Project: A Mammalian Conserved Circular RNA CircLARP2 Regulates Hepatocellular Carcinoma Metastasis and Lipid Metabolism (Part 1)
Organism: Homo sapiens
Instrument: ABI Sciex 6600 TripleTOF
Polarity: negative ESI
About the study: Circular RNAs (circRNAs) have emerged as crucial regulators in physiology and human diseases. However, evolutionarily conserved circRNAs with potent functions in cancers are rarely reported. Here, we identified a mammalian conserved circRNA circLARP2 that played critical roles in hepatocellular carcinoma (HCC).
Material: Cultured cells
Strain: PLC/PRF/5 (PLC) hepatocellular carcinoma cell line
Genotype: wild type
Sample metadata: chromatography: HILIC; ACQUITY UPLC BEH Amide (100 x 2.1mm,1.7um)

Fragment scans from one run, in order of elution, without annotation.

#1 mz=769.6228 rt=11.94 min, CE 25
769.629:100
305.250:44
168.043:40
306.253:39
283.265:19
78.958:17
281.250:14
284.269:12
309.281:7
140.012:4

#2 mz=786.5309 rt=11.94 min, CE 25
255.234:100
269.250:57
281.250:49
283.265:36
718.542:34
309.281:29
297.281:16
279.233:4
241.218:4
480.311:3

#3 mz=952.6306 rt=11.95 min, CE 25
112.985:100
249.296:6
580.498:5
882.440:5
593.333:5
221.985:5
646.144:4

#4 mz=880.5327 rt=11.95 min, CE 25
281.250:100
744.557:60
283.265:34
329.250:30
820.621:19
309.281:13
112.985:9
255.233:7
812.549:6
880.525:4

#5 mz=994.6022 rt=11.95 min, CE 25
112.985:100
301.903:15
840.142:9
210.881:8
614.762:8
534.044:8
848.526:7
128.835:7

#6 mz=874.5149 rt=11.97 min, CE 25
874.515:100
281.249:42
564.264:29
298.002:22
411.208:20
562.251:15
283.266:10
413.223:5
279.990:5
112.985:4

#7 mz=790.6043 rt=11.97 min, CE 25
255.234:100
281.250:90
730.578:70
343.266:32
357.281:32
329.251:21
283.267:15
269.249:8
267.233:8
327.234:7

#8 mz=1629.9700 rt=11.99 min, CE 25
290.089:100
87.008:66
291.093:27
142.051:20
154.051:19
1629.976:17
301.954:16
113.024:16
281.252:13
112.040:13

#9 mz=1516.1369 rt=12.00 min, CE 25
281.250:100
309.281:27
744.557:20
770.573:20
283.265:16
282.252:6
480.311:3
745.558:2
506.325:2

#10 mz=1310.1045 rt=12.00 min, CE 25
281.250:100
744.561:45
283.265:32
436.059:9
532.679:9
217.848:8
154.172:7

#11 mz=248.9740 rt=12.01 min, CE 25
248.974:100
112.985:1
187.786:1

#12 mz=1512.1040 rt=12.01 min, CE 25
281.250:100
283.265:33
744.558:28
480.313:4
140.011:3
196.038:2
78.958:2

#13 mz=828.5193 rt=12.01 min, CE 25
281.250:100
283.266:24
744.550:20
301.950:13
782.646:13
321.281:12
293.250:10
89.024:9
620.590:9
768.587:8

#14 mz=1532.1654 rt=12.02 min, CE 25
281.250:100
744.558:37
283.265:35
282.253:10
745.557:9
284.269:5
480.312:5
301.902:4
234.395:2
216.666:2

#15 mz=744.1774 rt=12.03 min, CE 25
281.250:100
283.265:31
480.312:4
140.012:3

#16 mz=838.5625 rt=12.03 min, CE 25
281.250:100
309.281:51
770.574:33
506.328:4
253.219:3
710.302:3
709.766:3
140.011:2
461.853:2

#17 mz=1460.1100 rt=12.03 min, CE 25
281.250:100
744.557:25
283.265:22
714.549:22
295.265:11
267.233:7
255.233:3
282.252:3
450.301:3
762.757:3

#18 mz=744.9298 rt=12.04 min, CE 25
281.250:100
283.265:31
282.253:9
480.312:4
140.011:3
284.269:3

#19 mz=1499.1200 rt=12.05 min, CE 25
281.250:100
305.250:42
333.281:40
744.554:32
283.266:27
753.567:22
282.254:22
745.563:21
306.255:20
752.566:18

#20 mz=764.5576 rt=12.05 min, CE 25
303.234:100
255.234:18
764.564:17
478.330:14
259.245:9
317.251:7
704.562:5
460.324:5
488.048:3
140.011:3

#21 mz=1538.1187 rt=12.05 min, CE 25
281.249:100
309.282:21
744.561:18
770.576:16
283.265:16
613.700:4
551.564:4
353.996:4
403.103:4
77.695:3

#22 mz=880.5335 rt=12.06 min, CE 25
281.249:100
744.557:57
283.265:25
834.531:10
812.538:9
112.985:7
329.251:5
517.116:4
255.869:4

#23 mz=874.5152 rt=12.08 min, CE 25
874.516:100
281.250:36
564.264:34
298.001:24
562.249:21
411.208:19
283.265:9
413.223:7
279.992:6
112.985:4

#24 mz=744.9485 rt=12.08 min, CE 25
281.250:100
283.265:33
282.253:13
480.311:4
284.268:4
140.011:3
196.037:2

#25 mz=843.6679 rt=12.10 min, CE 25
783.642:100
168.043:21
78.958:8
756.567:4
152.995:3
305.249:3
281.250:2

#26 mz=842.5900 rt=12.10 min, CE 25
305.250:100
755.563:99
337.312:75
152.995:71
473.307:57
281.249:48
283.265:47
782.612:43
78.958:38
419.259:27

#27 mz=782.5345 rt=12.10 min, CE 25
319.265:100
283.265:34
281.250:28
305.249:16
714.546:12
267.234:10
480.309:5
295.266:3
196.038:3
140.012:2

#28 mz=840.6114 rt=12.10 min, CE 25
305.250:100
780.589:27
281.250:17
282.252:14
772.585:13
492.348:11
309.279:6
248.255:6
310.285:6
747.253:5

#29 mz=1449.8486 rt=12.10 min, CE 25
1258.593:100
1072.469:90
301.962:87
1081.112:86
301.903:76

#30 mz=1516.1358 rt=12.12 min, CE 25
281.250:100
744.558:26
283.265:19
309.281:15
770.579:14
282.252:4
253.220:3
140.012:3
480.312:3
391.674:2

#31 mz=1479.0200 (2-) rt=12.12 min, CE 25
281.250:100
744.561:93
745.564:28
290.091:21
283.266:20
1474.832:20
2366.276:18
2308.924:17
112.309:17
123.133:15

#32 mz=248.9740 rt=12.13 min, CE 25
248.974:100
112.985:3
111.968:1

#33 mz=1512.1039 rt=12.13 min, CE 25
281.250:100
283.265:31
744.561:28
480.318:4
174.564:3
95.755:3
118.003:3
84.442:3
144.913:3
199.701:3

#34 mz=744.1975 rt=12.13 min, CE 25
281.250:100
283.265:31
480.311:4
140.011:2
196.038:2

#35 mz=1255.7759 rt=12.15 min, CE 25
1255.776:100
301.902:2
96.959:2
371.182:1
362.023:1
335.369:1
618.206:1
80.971:1
116.995:1
83.877:1

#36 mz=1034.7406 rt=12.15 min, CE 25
988.734:100
179.056:67
161.046:53
89.023:52
101.024:50
113.024:35
119.035:24
143.035:19
826.687:13
808.672:12

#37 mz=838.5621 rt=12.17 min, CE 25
281.250:100
770.571:63
309.281:41
307.265:34
253.218:16
283.264:16
335.296:10
838.554:6
337.313:5
766.111:4

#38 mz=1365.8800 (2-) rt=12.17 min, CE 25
290.089:100
1467.901:46
1263.864:46
430.987:45
134.352:43
2398.606:43
93.822:38
367.936:35
338.965:35
353.097:35

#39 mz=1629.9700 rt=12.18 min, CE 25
290.090:100
87.008:75
112.985:16
1629.962:16
281.251:14
1374.150:13
477.942:13
425.932:12
113.024:12
170.047:11

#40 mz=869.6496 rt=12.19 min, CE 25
809.638:100
331.267:63
96.959:41
332.270:36
301.949:27
386.134:16
96.969:15
78.959:14
640.536:14
120.836:13

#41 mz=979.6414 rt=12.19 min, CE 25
112.985:100
180.973:10
783.637:8
217.839:5
925.551:4
956.269:4
477.402:4
535.719:3

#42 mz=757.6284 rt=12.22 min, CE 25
281.250:100
757.620:93
282.253:73
168.043:28
309.281:15
310.285:12
78.958:11
493.351:8
492.349:6
475.340:3

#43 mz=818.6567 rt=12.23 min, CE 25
758.620:100
281.250:58
282.253:47
283.256:17
168.043:15
309.281:8
255.234:8
310.285:6
757.613:6
78.958:5

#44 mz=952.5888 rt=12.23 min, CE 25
112.985:100
180.973:8
301.949:6
535.311:4
516.549:3
636.040:3
224.062:3
203.847:3
189.123:3

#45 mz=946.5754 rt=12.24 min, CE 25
174.956:100
146.961:28
118.965:5
584.873:4
305.063:4
171.121:4
350.892:4

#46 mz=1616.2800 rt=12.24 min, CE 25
783.642:100
784.645:93
281.250:27
757.619:24
168.043:17
78.958:15
282.254:13
756.592:12
783.791:9
309.280:8

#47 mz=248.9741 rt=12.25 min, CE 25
248.974:100
112.985:8

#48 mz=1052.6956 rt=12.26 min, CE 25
1052.695:100
360.378:3
113.115:3
273.101:3
136.027:3

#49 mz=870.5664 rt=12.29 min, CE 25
810.660:100
327.235:93
802.579:59
283.244:32
492.348:25
168.043:13
78.958:9
229.197:6
89.024:6
96.969:5

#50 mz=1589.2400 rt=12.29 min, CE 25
281.249:100
757.611:75
756.597:51
282.253:33
213.621:22
301.905:9
1252.958:7
404.784:6
941.398:6
77.247:6

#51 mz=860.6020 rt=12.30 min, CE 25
112.985:100
89.024:5
800.660:4
281.249:3
282.253:3
652.574:2
327.236:2
308.270:2
90.958:2
676.622:2

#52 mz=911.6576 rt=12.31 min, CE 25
112.985:100
851.647:10
783.644:10
360.301:9
301.904:7
283.268:6
359.299:5
305.250:5
306.255:4
826.780:4

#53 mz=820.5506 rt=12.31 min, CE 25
305.250:100
760.619:43
752.563:28
255.234:22
303.233:18
256.237:14
309.282:14
282.253:13
281.251:12
310.284:12

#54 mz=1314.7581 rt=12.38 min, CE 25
112.985:100
1132.793:43
179.055:27
101.024:22
1154.781:19
161.045:18
217.129:14
243.049:13
119.034:13
1234.878:11

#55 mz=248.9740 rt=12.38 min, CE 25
248.974:100
112.985:4

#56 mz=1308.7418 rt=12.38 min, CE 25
213.774:100
1170.717:89
812.139:35
657.852:35
655.070:34
174.956:32
256.944:31
213.795:30

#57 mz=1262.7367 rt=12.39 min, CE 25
1170.725:100
126.904:29
301.947:28
1132.780:28
101.024:19
221.067:18
647.507:16
179.056:16
783.413:15
119.035:15

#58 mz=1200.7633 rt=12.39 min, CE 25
1132.777:100
179.056:84
89.023:78
161.045:70
101.024:60
221.067:59
243.050:52
143.034:50
1154.766:41
113.024:35

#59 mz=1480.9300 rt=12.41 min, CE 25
290.089:100
87.008:56
1480.924:24
113.023:15
301.902:15
101.024:14
89.023:12
787.224:9
119.034:8
419.796:8

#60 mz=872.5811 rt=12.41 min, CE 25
357.282:100
321.281:45
812.618:35
804.592:30
281.249:23
464.318:12
283.267:9
295.266:9
335.298:9
323.298:8
